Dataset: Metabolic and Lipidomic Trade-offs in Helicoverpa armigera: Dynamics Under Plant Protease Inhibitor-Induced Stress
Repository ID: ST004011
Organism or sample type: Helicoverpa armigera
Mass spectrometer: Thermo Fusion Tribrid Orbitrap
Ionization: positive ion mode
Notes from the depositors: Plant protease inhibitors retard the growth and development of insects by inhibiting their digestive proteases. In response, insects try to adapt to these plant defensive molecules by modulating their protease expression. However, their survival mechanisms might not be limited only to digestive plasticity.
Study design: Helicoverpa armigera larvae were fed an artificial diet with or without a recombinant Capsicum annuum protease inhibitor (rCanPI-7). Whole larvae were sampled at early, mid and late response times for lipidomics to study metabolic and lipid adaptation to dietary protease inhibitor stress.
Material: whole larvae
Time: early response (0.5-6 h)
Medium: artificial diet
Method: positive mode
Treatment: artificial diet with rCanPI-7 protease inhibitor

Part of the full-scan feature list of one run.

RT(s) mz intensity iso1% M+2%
947 1103.0300 4.4e4 - -
948 989.8508 9.7e5 71 -
948 914.8536 3.6e5 - -
948 428.3846 1.4e5 - -
948 927.7782 1.2e5 64 -
948 1007.9409 6.3e4 - -
948 1097.9628 5.9e4 - -
948 735.7591 5.9e4 - -
948 919.8099 5.0e4 - -
950 925.8206 4.6e5 75 -
950 895.8528 4.2e5 31 -
950 832.8121 2.0e5 - -
950 979.8114 1.4e5 70 -
950 954.7971 1.3e5 - -
950 858.8280 1.3e5 52 -
950 700.6274 8.6e4 - -
952 951.8357 9.1e5 62 -
952 977.8509 8.1e5 72 -
952 1025.9260 6.3e4 - -
952 397.3828 6.3e4 - -
952 584.4734 5.1e4 - -
952 557.6020 4.3e4 - -
954 998.9111 1.1e6 72 -
954 664.4573 3.1e5 - -
954 1003.8670 1.2e5 76 -
954 1131.0243 1.1e5 78 -
954 694.6498 1.0e5 53 -
954 967.8098 9.5e4 - -
954 1161.9961 6.3e4 60 -
956 890.8539 3.2e5 57 19
956 916.8693 2.9e5 86 24
956 1157.0412 2.0e5 76 41
956 1183.0540 1.3e5 109 -
956 380.3368 4.4e4 - -
957 452.3944 7.9e4 - -
957 1040.9432 7.8e4 - -
957 401.2617 6.1e4 - -
957 892.6770 6.1e4 - -
957 864.8384 6.0e4 87 -
957 915.8255 5.8e4 - -
957 233.7217 4.4e4 - -
959 910.8714 4.7e5 22 -
959 1015.9324 3.1e5 - -
959 934.8192 1.8e5 - -
959 955.8107 1.7e5 - -
959 1033.8375 1.3e5 66 -
959 240.2220 9.3e4 - -
959 1007.8201 8.0e4 - -
959 240.4727 6.9e4 - -
959 233.7181 6.9e4 - -
959 240.2259 6.3e4 - -
959 858.6950 6.0e4 - -
959 246.7259 5.3e4 - -
959 957.8157 4.5e4 - -
959 744.5545 4.5e4 - -
959 1024.9257 4.4e4 - -
961 1098.9746 9.1e4 - -
961 1060.8569 7.1e4 - -
961 1023.8103 6.5e4 - -
961 986.8337 5.2e4 - -
961 279.0931 4.9e4 - -
963 338.3415 5.9e5 25 -
963 1017.8816 3.6e5 61 -
963 960.9539 1.9e5 65 -
963 279.1589 8.5e4 - -
963 1127.8417 4.4e4 - -
963 246.7297 4.3e4 - -
963 641.8377 4.3e4 - -
965 981.8250 2.8e5 78 -
965 1007.8433 1.8e5 89 -
965 860.8432 1.6e5 56 -
965 1039.9433 1.4e5 - -
965 956.8141 1.0e5 - -
965 1038.9435 1.0e5 - -
965 512.4157 7.8e4 - -
965 556.4420 5.7e4 - -
965 1125.9939 5.0e4 - -
967 377.3260 4.5e4 - -
968 923.8834 5.4e5 37 7
968 391.2841 1.5e5 - -
968 1185.0681 9.5e4 78 35
968 1160.0601 6.5e4 - -
968 1133.0378 4.8e4 76 -
970 979.8663 8.4e5 66 -
970 953.8512 8.0e5 73 28
970 1005.8819 3.3e5 64 -
970 927.8353 1.4e5 - -
970 969.8255 7.9e4 74 -
970 884.7110 4.3e4 - -
972 663.4538 6.6e5 - -
972 1026.9429 2.8e5 83 -
972 906.7606 1.2e5 - -
972 995.8419 5.5e4 86 -
972 853.7262 5.4e4 - -
972 1031.8981 4.8e4 62 -
972 1053.9601 4.3e4 - -
974 918.8844 1.1e5 47 -
978 1061.8697 7.2e4 - -
978 1035.8513 4.5e4 - -
979 1019.8977 5.7e5 74 -
